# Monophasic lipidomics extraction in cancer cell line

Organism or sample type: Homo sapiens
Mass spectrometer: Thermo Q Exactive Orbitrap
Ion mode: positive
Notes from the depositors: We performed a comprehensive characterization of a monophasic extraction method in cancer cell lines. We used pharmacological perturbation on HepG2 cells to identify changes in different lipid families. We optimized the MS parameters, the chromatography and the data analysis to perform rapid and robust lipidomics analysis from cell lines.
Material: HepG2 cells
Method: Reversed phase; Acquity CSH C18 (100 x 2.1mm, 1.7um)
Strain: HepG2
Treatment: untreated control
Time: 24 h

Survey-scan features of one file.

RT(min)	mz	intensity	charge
7.12	906.6003	6.1e5	1
7.12	812.4807	3.9e5	1
7.12	876.4395	2.9e5	-
7.12	898.4207	2.6e5	-
7.12	845.5125	2.2e5	-
7.12	844.5098	2.2e5	-
7.14	822.5275	1.7e6	1
7.14	750.5643	1.1e6	1
7.14	722.4964	1.1e6	1
7.14	704.4711	3.0e5	-
7.14	772.4506	2.8e5	1
7.14	772.5472	2.4e5	1
7.14	952.4688	2.3e5	-
7.15	832.5092	4.5e6	1
7.15	778.5339	3.6e6	1
7.15	710.4729	2.1e6	1
7.15	876.5121	1.1e6	-
7.15	914.5758	8.6e5	1
7.15	869.6120	5.1e5	1
7.15	547.4720	5.0e5	1
7.15	848.4817	4.8e5	1
7.15	794.5103	4.8e5	1
7.15	756.0045	4.1e5	1
7.15	800.5857	3.9e5	1
7.15	843.6541	3.7e5	1
7.15	880.6341	3.4e5	-
7.15	830.4286	3.1e5	1
7.15	974.4518	2.8e5	-
7.15	798.5263	2.5e5	-
7.15	726.4498	2.2e5	-
7.15	1044.4279	2.1e5	-
7.15	897.6332	2.0e5	-
7.15	686.4738	2.0e5	-
7.17	850.2484	1.2e6	1
7.17	764.5440	1.2e6	1
7.17	905.5931	1.1e6	-
7.17	854.4910	9.3e5	1
7.17	1040.6700	8.0e5	1
7.17	1062.6545	3.6e5	1
7.17	757.0857	2.7e5	-
